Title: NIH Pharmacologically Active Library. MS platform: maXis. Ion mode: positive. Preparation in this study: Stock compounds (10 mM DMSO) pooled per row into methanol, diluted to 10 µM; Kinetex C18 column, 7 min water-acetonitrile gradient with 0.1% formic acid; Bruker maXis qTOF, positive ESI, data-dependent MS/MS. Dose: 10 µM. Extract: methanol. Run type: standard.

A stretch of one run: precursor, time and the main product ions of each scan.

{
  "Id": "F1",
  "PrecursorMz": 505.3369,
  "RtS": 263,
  "mz": [91.065, 125.059, 128.954, 213.118, 230.922, 295.050, 300.918, 313.197, 340.204, 415.229, 434.994, 485.188, 489.437, 505.332],
  "h": [9, 9, 7, 8, 8, 9, 9, 12, 7, 9, 8, 9, 8, 100]
}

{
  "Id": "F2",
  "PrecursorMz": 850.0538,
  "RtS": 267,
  "mz": [175.071, 237.112, 245.936, 253.259, 319.936, 368.870, 502.878, 510.719, 523.959, 574.006, 675.999, 739.042, 807.995, 809.983],
  "h": [19, 18, 17, 20, 20, 17, 15, 16, 17, 15, 40, 19, 100, 15]
}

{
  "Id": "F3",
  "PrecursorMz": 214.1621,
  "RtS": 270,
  "mz": [116.965, 118.064, 118.939, 130.080, 137.044, 137.070, 143.095, 155.088, 156.082, 171.105, 172.108, 173.972, 184.107, 214.163],
  "h": [34, 35, 28, 34, 49, 42, 52, 36, 30, 100, 32, 42, 31, 48]
}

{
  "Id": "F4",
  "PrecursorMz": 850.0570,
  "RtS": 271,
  "mz": [217.084, 257.176, 292.917, 305.948, 359.795, 377.873, 382.261, 402.129, 452.916, 526.948, 587.551, 648.322, 788.003, 808.002],
  "h": [26, 29, 29, 29, 24, 30, 27, 25, 23, 25, 26, 25, 26, 100]
}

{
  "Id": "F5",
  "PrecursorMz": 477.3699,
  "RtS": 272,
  "mz": [65.017, 153.082, 155.046, 159.067, 165.983, 173.010, 202.064, 203.055, 250.176, 251.119, 289.192, 304.950, 322.130, 462.265],
  "h": [24, 33, 28, 26, 27, 28, 36, 29, 100, 32, 36, 27, 25, 26]
}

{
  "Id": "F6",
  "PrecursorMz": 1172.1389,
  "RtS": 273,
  "mz": [98.080, 128.961, 245.109, 249.152, 250.178, 251.130, 252.130, 255.042, 524.474, 544.962, 817.709, 943.946, 943.998, 952.845],
  "h": [23, 25, 28, 23, 18, 100, 29, 22, 16, 22, 19, 19, 30, 17]
}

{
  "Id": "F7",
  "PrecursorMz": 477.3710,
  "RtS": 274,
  "mz": [80.097, 86.007, 130.048, 187.111, 189.975, 199.051, 237.955, 250.178, 251.180, 252.164, 271.097, 321.204, 325.269, 421.208],
  "h": [24, 17, 16, 20, 18, 20, 22, 100, 34, 18, 16, 18, 18, 16]
}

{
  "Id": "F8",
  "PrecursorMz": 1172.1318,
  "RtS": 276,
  "mz": [91.069, 133.982, 220.000, 250.180, 251.127, 251.184, 252.144, 253.131, 253.177, 366.901, 673.857, 947.123, 1000.179, 1123.519],
  "h": [17, 20, 21, 17, 100, 15, 18, 22, 15, 16, 15, 22, 19, 18]
}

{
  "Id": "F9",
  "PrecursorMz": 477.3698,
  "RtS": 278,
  "mz": [62.080, 135.009, 138.931, 163.024, 171.062, 171.213, 200.908, 212.801, 217.750, 250.177, 251.181, 280.106, 327.142, 423.232],
  "h": [10, 13, 7, 7, 11, 9, 9, 7, 9, 100, 19, 9, 8, 10]
}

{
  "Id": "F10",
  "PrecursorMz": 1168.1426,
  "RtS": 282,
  "mz": [149.014, 247.132, 247.167, 250.180, 251.185, 266.148, 375.756, 413.264, 423.932, 440.750, 698.673, 762.887, 943.975, 1159.926],
  "h": [22, 100, 24, 24, 20, 18, 21, 16, 18, 21, 17, 22, 43, 17]
}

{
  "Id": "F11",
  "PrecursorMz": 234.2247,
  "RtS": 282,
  "mz": [53.043, 75.976, 106.063, 136.074, 147.077, 149.114, 162.129, 166.966, 170.974, 171.099, 176.147, 177.151, 232.094, 234.222],
  "h": [61, 44, 51, 32, 43, 50, 44, 39, 35, 29, 50, 50, 45, 100]
}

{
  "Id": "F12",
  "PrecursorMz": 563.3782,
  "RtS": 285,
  "mz": [110.974, 129.020, 133.986, 158.976, 164.920, 272.859, 282.145, 320.887, 404.979, 462.813, 470.868, 517.324, 560.841, 563.377],
  "h": [14, 11, 12, 17, 14, 14, 12, 11, 14, 11, 12, 12, 12, 100]
}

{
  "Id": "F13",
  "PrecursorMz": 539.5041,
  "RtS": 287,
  "mz": [168.978, 171.146, 304.888, 311.814, 330.007, 330.973, 368.970, 370.853, 385.091, 395.485, 395.976, 404.471, 437.201, 507.916],
  "h": [51, 62, 46, 62, 49, 46, 46, 43, 43, 100, 56, 55, 44, 52]
}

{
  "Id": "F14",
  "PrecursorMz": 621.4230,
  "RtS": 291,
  "mz": [272.080, 328.915, 342.852, 382.853, 388.156, 400.713, 402.464, 403.751, 435.762, 451.515, 538.136, 589.313, 596.733, 621.421],
  "h": [14, 14, 15, 15, 23, 16, 13, 21, 16, 17, 14, 14, 16, 100]
}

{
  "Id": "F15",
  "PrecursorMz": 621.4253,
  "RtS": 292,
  "mz": [131.008, 135.838, 183.063, 185.858, 214.759, 224.922, 353.391, 448.294, 530.893, 538.390, 542.290, 565.976, 614.912, 621.417],
  "h": [5, 5, 6, 6, 7, 5, 5, 5, 5, 5, 5, 6, 5, 100]
}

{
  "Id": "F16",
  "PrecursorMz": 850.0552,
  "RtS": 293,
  "mz": [146.003, 288.939, 335.850, 416.938, 441.235, 535.811, 563.977, 608.042, 655.941, 655.989, 661.688, 675.976, 808.004, 808.983],
  "h": [24, 20, 19, 18, 22, 19, 18, 20, 31, 23, 21, 34, 100, 29]
}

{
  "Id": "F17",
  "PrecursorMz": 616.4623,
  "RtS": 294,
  "mz": [236.034, 266.116, 273.171, 308.118, 313.028, 323.248, 326.955, 329.244, 434.948, 454.235, 468.875, 515.046, 518.140, 525.126],
  "h": [65, 71, 55, 100, 90, 68, 76, 63, 69, 81, 58, 84, 60, 74]
}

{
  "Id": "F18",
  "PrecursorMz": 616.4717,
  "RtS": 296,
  "mz": [181.169, 214.917, 222.157, 245.973, 284.182, 286.801, 298.063, 324.882, 340.795, 378.860, 421.048, 441.473, 446.425, 548.882],
  "h": [66, 57, 87, 85, 81, 74, 100, 58, 81, 74, 83, 100, 98, 60]
}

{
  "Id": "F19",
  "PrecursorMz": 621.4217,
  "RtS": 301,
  "mz": [121.067, 172.892, 268.817, 340.792, 357.225, 362.905, 430.981, 440.825, 451.169, 471.983, 543.226, 559.852, 619.398, 621.417],
  "h": [14, 16, 12, 16, 17, 12, 14, 15, 12, 18, 14, 13, 18, 100]
}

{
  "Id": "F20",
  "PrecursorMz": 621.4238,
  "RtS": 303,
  "mz": [135.002, 221.046, 255.156, 301.892, 306.913, 309.856, 319.199, 352.142, 360.913, 449.074, 450.830, 533.768, 543.022, 619.410],
  "h": [22, 24, 25, 30, 20, 22, 24, 24, 37, 20, 20, 26, 26, 100]
}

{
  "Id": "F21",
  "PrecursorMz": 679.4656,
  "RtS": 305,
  "mz": [134.999, 250.168, 301.920, 338.902, 360.891, 386.065, 406.800, 438.822, 444.758, 514.725, 535.231, 593.112, 660.005, 679.456],
  "h": [9, 9, 12, 11, 9, 8, 9, 14, 8, 11, 9, 9, 10, 100]
}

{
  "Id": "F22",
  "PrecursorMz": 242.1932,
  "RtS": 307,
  "mz": [125.001, 140.071, 156.085, 158.974, 165.069, 169.084, 170.095, 171.102, 172.076, 172.110, 184.111, 192.096, 196.113, 242.191],
  "h": [25, 28, 100, 29, 32, 23, 44, 42, 25, 25, 29, 23, 25, 66]
}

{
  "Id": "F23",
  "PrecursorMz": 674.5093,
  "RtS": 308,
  "mz": [117.097, 175.129, 204.106, 385.056, 417.885, 424.818, 447.145, 453.154, 473.822, 492.003, 527.099, 551.454, 558.793, 655.018],
  "h": [89, 96, 79, 87, 83, 100, 89, 92, 72, 89, 87, 94, 77, 96]
}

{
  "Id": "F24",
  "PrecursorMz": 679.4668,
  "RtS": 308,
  "mz": [64.016, 215.118, 239.037, 332.876, 371.159, 375.108, 429.272, 430.774, 433.745, 494.765, 546.399, 605.389, 623.092, 679.459],
  "h": [2, 2, 2, 2, 2, 2, 2, 2, 2, 2, 2, 2, 2, 100]
}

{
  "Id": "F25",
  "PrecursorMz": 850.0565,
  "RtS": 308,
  "mz": [296.128, 339.951, 424.900, 429.194, 437.191, 478.808, 497.425, 535.760, 554.824, 647.157, 648.018, 675.981, 807.984, 808.216],
  "h": [25, 25, 24, 19, 44, 20, 20, 21, 21, 22, 20, 21, 100, 21]
}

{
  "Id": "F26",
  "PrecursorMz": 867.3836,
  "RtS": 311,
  "mz": [343.199, 348.174, 360.169, 397.719, 402.304, 411.740, 434.214, 438.350, 453.009, 453.170, 454.172, 455.165, 456.167, 512.037],
  "h": [5, 4, 5, 4, 5, 4, 4, 4, 4, 100, 27, 20, 8, 5]
}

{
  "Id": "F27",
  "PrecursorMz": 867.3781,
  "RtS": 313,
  "mz": [231.010, 355.237, 410.437, 437.186, 453.048, 453.168, 454.171, 455.171, 456.166, 456.181, 457.183, 536.710, 596.602, 788.551],
  "h": [4, 5, 4, 5, 4, 100, 26, 16, 5, 8, 3, 3, 4, 3]
}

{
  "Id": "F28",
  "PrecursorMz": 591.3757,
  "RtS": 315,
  "mz": [138.062, 198.131, 217.111, 257.118, 292.938, 307.182, 313.190, 446.123, 459.787, 488.310, 493.832, 506.011, 546.371, 549.362],
  "h": [69, 63, 92, 61, 94, 75, 70, 61, 64, 59, 70, 61, 100, 67]
}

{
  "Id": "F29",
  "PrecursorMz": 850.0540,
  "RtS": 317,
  "mz": [121.097, 247.170, 320.919, 438.213, 451.943, 517.736, 529.756, 603.144, 632.903, 675.982, 748.383, 785.736, 792.804, 808.005],
  "h": [23, 21, 30, 25, 22, 20, 26, 25, 24, 56, 23, 21, 20, 100]
}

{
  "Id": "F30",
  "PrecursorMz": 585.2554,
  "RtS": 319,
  "mz": [139.993, 197.795, 244.057, 286.902, 297.925, 308.118, 314.184, 333.806, 372.914, 379.088, 422.839, 442.896, 477.190, 585.259],
  "h": [19, 15, 18, 18, 18, 22, 18, 14, 23, 100, 15, 18, 17, 26]
}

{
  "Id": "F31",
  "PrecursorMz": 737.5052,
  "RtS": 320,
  "mz": [145.097, 226.947, 256.959, 278.942, 351.895, 355.012, 390.803, 413.268, 437.190, 510.192, 549.997, 734.143, 734.860, 737.499],
  "h": [10, 9, 9, 9, 8, 8, 8, 11, 10, 9, 10, 8, 8, 100]
}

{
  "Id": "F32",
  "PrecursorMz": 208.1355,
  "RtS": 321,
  "mz": [92.022, 92.053, 93.056, 115.066, 120.020, 120.047, 129.074, 133.103, 139.079, 149.060, 149.121, 152.079, 157.077, 194.132],
  "h": [49, 57, 62, 49, 50, 100, 57, 94, 50, 46, 43, 45, 49, 77]
}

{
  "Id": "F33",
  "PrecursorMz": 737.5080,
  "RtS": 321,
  "mz": [183.098, 241.892, 274.166, 277.123, 323.248, 413.920, 547.987, 560.068, 575.080, 611.812, 612.201, 658.313, 711.329, 737.504],
  "h": [9, 7, 8, 6, 6, 7, 7, 7, 6, 7, 8, 7, 8, 100]
}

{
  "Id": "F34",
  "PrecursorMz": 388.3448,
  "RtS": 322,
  "mz": [109.104, 141.161, 149.022, 163.958, 168.991, 176.107, 211.120, 211.178, 247.204, 266.970, 286.929, 305.145, 317.285, 331.882],
  "h": [40, 49, 100, 55, 46, 60, 45, 35, 41, 44, 49, 44, 39, 37]
}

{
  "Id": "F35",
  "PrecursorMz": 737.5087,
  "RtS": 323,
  "mz": [204.143, 244.123, 304.124, 350.840, 426.103, 428.798, 438.192, 455.215, 561.949, 563.399, 624.922, 625.947, 661.458, 737.500],
  "h": [7, 8, 6, 7, 7, 7, 9, 6, 7, 6, 6, 7, 7, 100]
}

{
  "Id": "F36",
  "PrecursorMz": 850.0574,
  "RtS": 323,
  "mz": [221.947, 245.281, 256.969, 308.925, 319.932, 356.323, 436.145, 437.193, 438.196, 441.954, 543.950, 583.117, 807.997, 808.995],
  "h": [20, 22, 20, 22, 18, 21, 17, 91, 21, 20, 24, 18, 100, 26]
}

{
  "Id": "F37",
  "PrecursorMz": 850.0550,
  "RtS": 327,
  "mz": [52.895, 135.078, 320.908, 409.949, 434.741, 437.194, 493.925, 555.823, 568.707, 628.993, 675.960, 808.000, 808.094, 809.008],
  "h": [16, 19, 17, 17, 16, 100, 17, 23, 16, 16, 17, 41, 19, 35]
}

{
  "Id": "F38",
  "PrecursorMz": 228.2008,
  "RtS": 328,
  "mz": [97.977, 107.053, 116.952, 118.967, 156.071, 166.168, 169.079, 171.105, 172.102, 184.102, 197.104, 198.120, 226.048],
  "h": [18, 63, 23, 31, 28, 40, 56, 58, 53, 100, 32, 43, 34]
}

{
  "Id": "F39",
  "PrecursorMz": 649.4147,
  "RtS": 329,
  "mz": [158.052, 186.086, 255.156, 296.889, 303.208, 316.910, 341.027, 353.129, 369.153, 370.872, 377.803, 445.089, 603.409, 649.413],
  "h": [22, 26, 23, 23, 26, 25, 23, 22, 23, 28, 26, 22, 30, 100]
}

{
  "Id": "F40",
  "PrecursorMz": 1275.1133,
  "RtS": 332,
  "mz": [354.102, 355.105, 358.237, 658.686, 748.171, 780.395, 844.082, 845.001, 914.041, 943.985, 944.984, 945.030, 945.988, 1024.940],
  "h": [100, 76, 21, 25, 20, 22, 22, 19, 19, 41, 29, 21, 20, 19]
}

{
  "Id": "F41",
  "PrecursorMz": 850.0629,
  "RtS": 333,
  "mz": [101.937, 115.034, 182.977, 209.925, 223.108, 467.505, 543.974, 675.974, 710.692, 781.402, 782.549, 807.989, 808.988, 829.671],
  "h": [31, 26, 28, 26, 30, 31, 28, 27, 24, 33, 24, 100, 34, 24]
}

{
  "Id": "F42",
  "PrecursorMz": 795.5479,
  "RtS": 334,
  "mz": [125.895, 156.993, 158.966, 321.240, 325.930, 437.201, 520.825, 521.834, 545.367, 567.914, 574.087, 622.963, 793.578, 795.541],
  "h": [20, 15, 15, 16, 14, 14, 13, 14, 15, 13, 15, 16, 14, 100]
}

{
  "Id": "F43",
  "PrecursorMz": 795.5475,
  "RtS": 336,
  "mz": [243.160, 294.931, 312.135, 381.250, 390.866, 519.142, 523.190, 539.434, 545.293, 579.988, 681.296, 714.848, 793.472, 795.538],
  "h": [15, 15, 14, 14, 14, 15, 15, 17, 23, 14, 17, 16, 14, 100]
}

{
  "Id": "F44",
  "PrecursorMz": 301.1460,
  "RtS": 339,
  "mz": [157.105, 198.125, 201.100, 204.894, 204.940, 210.109, 226.908, 228.106, 242.105, 252.075, 254.181, 255.990, 284.111, 285.125],
  "h": [75, 100, 69, 75, 77, 85, 83, 98, 69, 73, 94, 75, 83, 85]
}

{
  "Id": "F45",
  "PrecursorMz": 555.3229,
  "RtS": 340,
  "mz": [102.087, 119.957, 147.051, 150.090, 177.038, 229.018, 232.837, 233.092, 235.915, 251.106, 289.156, 307.169, 316.180, 324.261],
  "h": [19, 16, 19, 19, 27, 15, 20, 19, 15, 18, 100, 17, 17, 17]
}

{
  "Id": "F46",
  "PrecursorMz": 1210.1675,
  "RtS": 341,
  "mz": [233.090, 289.154, 290.163, 305.886, 307.155, 308.163, 363.899, 532.100, 543.588, 706.068, 847.491, 943.986, 948.329, 953.429],
  "h": [13, 100, 33, 11, 15, 11, 10, 13, 11, 11, 12, 17, 11, 11]
}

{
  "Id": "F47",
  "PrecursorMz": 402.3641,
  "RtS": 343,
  "mz": [145.011, 158.931, 176.903, 210.915, 226.929, 243.082, 249.142, 260.885, 265.178, 283.265, 284.934, 285.276, 339.184, 400.283],
  "h": [31, 25, 25, 29, 25, 28, 26, 30, 31, 100, 25, 28, 32, 25]
}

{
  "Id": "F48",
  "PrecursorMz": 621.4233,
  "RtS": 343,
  "mz": [85.044, 151.895, 179.184, 277.110, 287.891, 293.146, 321.212, 332.328, 354.878, 395.479, 399.232, 402.827, 617.714, 621.420],
  "h": [17, 17, 16, 17, 15, 19, 17, 19, 13, 18, 16, 19, 17, 100]
}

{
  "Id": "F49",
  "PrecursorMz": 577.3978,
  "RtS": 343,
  "mz": [166.160, 251.163, 288.932, 324.122, 331.926, 338.393, 347.174, 378.845, 383.870, 413.017, 415.764, 432.304, 495.146, 577.393],
  "h": [16, 13, 19, 18, 18, 15, 14, 13, 14, 18, 13, 15, 16, 100]
}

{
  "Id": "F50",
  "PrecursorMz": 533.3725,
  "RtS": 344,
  "mz": [87.044, 95.013, 134.990, 148.874, 180.193, 194.936, 225.911, 244.216, 247.011, 264.003, 299.126, 351.000, 375.829, 533.370],
  "h": [18, 34, 18, 20, 20, 22, 22, 18, 20, 17, 20, 19, 24, 100]
}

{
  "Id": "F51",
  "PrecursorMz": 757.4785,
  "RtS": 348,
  "mz": [134.990, 254.073, 276.908, 291.050, 407.197, 439.330, 455.185, 507.279, 526.491, 546.083, 569.352, 587.040, 697.810, 757.469],
  "h": [12, 10, 13, 13, 10, 10, 11, 12, 12, 13, 15, 9, 9, 100]
}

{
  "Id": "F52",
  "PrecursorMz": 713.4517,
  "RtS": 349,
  "mz": [203.254, 215.083, 243.119, 247.082, 256.194, 259.967, 287.152, 321.140, 375.205, 465.158, 544.591, 584.973, 597.594, 713.443],
  "h": [9, 9, 8, 9, 11, 9, 8, 10, 14, 22, 12, 9, 9, 100]
}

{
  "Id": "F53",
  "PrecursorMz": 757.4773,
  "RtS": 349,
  "mz": [95.072, 270.154, 372.230, 387.141, 413.293, 417.755, 425.278, 447.751, 498.936, 567.435, 588.753, 589.313, 709.350, 750.808],
  "h": [88, 75, 94, 92, 86, 92, 80, 73, 100, 82, 71, 71, 78, 78]
}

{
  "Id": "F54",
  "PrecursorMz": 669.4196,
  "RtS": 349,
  "mz": [111.041, 155.098, 185.080, 215.089, 249.020, 368.950, 419.233, 433.103, 464.794, 483.388, 597.346, 648.991, 667.419, 669.420],
  "h": [10, 11, 7, 7, 8, 9, 8, 8, 8, 8, 7, 7, 10, 100]
}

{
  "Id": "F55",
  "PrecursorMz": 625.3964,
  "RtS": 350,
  "mz": [163.073, 171.064, 199.090, 203.112, 258.150, 287.142, 288.163, 391.202, 430.816, 441.297, 508.010, 513.277, 546.269, 625.388],
  "h": [8, 12, 16, 7, 7, 9, 8, 8, 7, 8, 7, 8, 7, 100]
}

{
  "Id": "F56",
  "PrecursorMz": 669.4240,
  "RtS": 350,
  "mz": [111.901, 126.071, 147.079, 171.068, 181.017, 241.103, 259.120, 274.149, 304.915, 356.905, 363.060, 385.326, 496.276, 597.320],
  "h": [90, 94, 94, 80, 84, 92, 86, 96, 100, 88, 88, 86, 90, 86]
}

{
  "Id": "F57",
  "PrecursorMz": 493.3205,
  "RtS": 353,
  "mz": [127.040, 171.078, 188.061, 243.125, 250.173, 286.273, 322.279, 332.086, 348.076, 357.142, 367.359, 374.014, 381.177, 430.730],
  "h": [100, 56, 47, 84, 53, 55, 47, 51, 52, 47, 54, 53, 48, 52]
}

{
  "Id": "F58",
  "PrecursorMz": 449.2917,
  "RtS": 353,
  "mz": [96.997, 111.046, 188.067, 206.004, 232.968, 240.977, 302.900, 319.207, 339.089, 366.154, 402.169, 421.212, 437.735, 449.287],
  "h": [21, 23, 16, 16, 15, 16, 17, 16, 20, 18, 16, 16, 20, 100]
}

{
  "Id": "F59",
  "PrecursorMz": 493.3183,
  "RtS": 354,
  "mz": [164.071, 171.062, 191.030, 200.046, 202.928, 214.943, 228.103, 268.882, 314.160, 343.007, 403.172, 419.173, 491.240, 493.311],
  "h": [22, 22, 22, 20, 23, 25, 31, 22, 25, 23, 21, 40, 24, 100]
}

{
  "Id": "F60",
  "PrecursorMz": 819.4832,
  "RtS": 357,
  "mz": [146.984, 172.785, 203.047, 221.053, 321.146, 322.149, 421.077, 421.233, 421.968, 422.236, 423.241],
  "h": [15, 2, 6, 8, 18, 2, 2, 100, 2, 29, 4]
}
